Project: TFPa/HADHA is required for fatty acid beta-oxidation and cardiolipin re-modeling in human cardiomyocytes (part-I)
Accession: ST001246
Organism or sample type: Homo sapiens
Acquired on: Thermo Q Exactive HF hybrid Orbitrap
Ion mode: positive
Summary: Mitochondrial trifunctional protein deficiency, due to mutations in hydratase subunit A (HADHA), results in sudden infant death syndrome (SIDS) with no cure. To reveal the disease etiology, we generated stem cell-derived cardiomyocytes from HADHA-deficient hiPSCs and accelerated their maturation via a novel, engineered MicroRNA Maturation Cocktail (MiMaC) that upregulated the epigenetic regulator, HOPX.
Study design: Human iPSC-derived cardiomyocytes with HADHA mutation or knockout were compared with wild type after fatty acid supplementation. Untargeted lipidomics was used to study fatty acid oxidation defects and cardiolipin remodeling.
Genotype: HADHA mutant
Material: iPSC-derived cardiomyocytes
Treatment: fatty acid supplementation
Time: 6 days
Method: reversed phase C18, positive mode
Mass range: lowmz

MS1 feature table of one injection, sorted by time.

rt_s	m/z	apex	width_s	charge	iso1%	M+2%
443	232.1140	6.5e4	23	-	-	-
443	157.1164	1.1e5	3	-	-	-
444	619.5271	2.3e5	5	-	-	-
444	210.0841	1.5e5	4	-	-	-
444	312.7823	1.1e5	4	-	-	-
444	480.3953	9.7e4	15	-	-	-
444	276.1985	9.1e4	17	-	-	-
444	282.1674	5.5e4	19	-	-	-
444	214.0632	1.8e5	4	-	-	-
444	210.3134	1.8e5	12	-	-	-
444	217.9699	1.7e5	3	-	-	-
444	195.1861	6.0e4	4	-	-	-
444	170.0273	4.7e4	4	-	-	-
444	415.2726	1.9e5	9	-	-	-
444	279.1820	1.0e5	5	-	-	-
444	335.8686	1.0e5	4	-	-	-
444	366.2502	5.5e4	10	-	-	-
444	465.3762	5.0e4	3	-	-	-
445	130.1533	2.3e5	20	-	-	-
445	178.0951	1.7e5	14	-	-	-
445	538.3980	5.3e4	7	-	-	-
445	210.9061	1.1e5	8	-	-	-
445	432.6935	5.1e4	10	-	-	-
445	346.8806	4.9e4	5	-	-	-
445	161.1170	4.8e4	6	-	-	-
446	214.9542	1.8e5	4	-	-	-
446	213.2304	1.6e5	3	-	-	-
446	764.5727	1.1e5	5	-	-	-
446	454.2927	5.5e4	4	-	-	-
446	680.4798	5.2e4	19	-	-	-
447	750.5576	2.4e5	11	1	59	-
447	149.0303	1.5e5	4	-	-	-
447	362.0176	9.9e4	4	-	-	-
447	130.0499	6.0e4	35	-	-	-
447	145.0172	4.9e4	2	-	-	-
447	192.0735	1.0e5	8	-	-	-
447	550.6283	9.5e4	6	-	-	-
447	188.0615	6.9e4	15	-	-	-
448	158.0238	1.4e5	3	-	-	-
448	239.2247	1.7e5	14	-	-	-
448	196.1590	1.6e5	4	-	-	-
448	420.8851	8.5e4	7	-	-	-
448	151.0304	5.8e4	6	-	-	-
448	128.9535	5.2e4	23	-	-	-
449	670.6101	1.8e5	4	1	49	-
449	252.0456	1.6e5	6	-	-	-
449	139.0478	1.5e5	3	-	-	-
449	308.2073	8.0e4	14	-	-	-
449	326.2231	5.1e4	10	-	-	-
449	130.1642	2.1e5	7	-	-	-
449	214.1119	1.8e5	4	-	-	-
449	136.0618	9.9e4	6	-	-	-
449	648.6286	1.5e5	3	-	-	-
449	136.1121	1.1e5	11	-	-	-
449	359.0994	9.8e4	5	-	-	-
449	410.8565	9.7e4	6	-	-	-
449	350.3420	9.3e4	6	-	-	-
449	284.2777	5.7e4	2	-	-	-
450	197.1676	1.2e5	16	-	-	-
450	222.8792	9.3e4	5	-	-	-
450	178.1228	6.0e4	17	-	-	-
450	685.4350	5.6e4	10	-	-	-
450	366.2500	5.5e4	4	-	-	-
450	122.0965	1.1e5	6	-	-	-
450	310.2011	5.1e4	6	-	-	-
450	181.1630	4.8e4	5	-	-	-
451	130.1534	2.1e5	10	-	-	-
451	259.1474	1.4e5	5	-	-	-
451	220.0510	6.2e4	6	-	-	-
451	163.1294	5.6e4	7	-	-	-
451	276.8787	5.0e4	16	-	-	-
452	130.1544	1.7e5	3	-	-	-
452	196.8651	1.7e5	23	-	-	-
452	214.9546	1.7e5	7	-	-	-
452	276.1986	1.3e5	5	-	-	-
452	213.2319	1.7e5	2	-	-	-
452	214.9514	1.5e5	6	-	-	-
452	315.2103	1.1e5	5	-	-	-
453	216.0805	8.0e4	7	-	-	-
453	344.8660	5.6e4	9	-	-	-
453	179.1432	4.7e4	3	-	-	-
453	172.1333	5.7e4	26	-	-	-
453	141.9587	4.7e4	7	-	-	-
454	140.9964	6.3e4	4	-	-	-
454	184.9857	5.6e4	18	-	-	-
454	430.6963	5.4e4	5	-	-	-
454	214.0360	8.7e4	4	-	-	-
454	374.7348	6.4e4	35	-	-	-
454	362.9262	5.3e4	6	-	-	-
454	140.9036	4.9e4	5	-	-	-
454	210.9061	4.9e4	4	-	-	-
455	130.1659	2.3e5	6	-	-	-
455	196.1792	1.9e5	10	-	-	-
455	156.1383	1.0e5	3	-	-	-
455	274.8813	1.4e5	4	-	-	-
455	222.8792	9.1e4	4	-	-	-
455	332.8403	8.3e4	4	-	-	-
455	186.0446	6.3e4	38	-	-	-
455	346.8809	4.7e4	5	-	-	-
456	196.1591	1.9e5	14	-	-	-
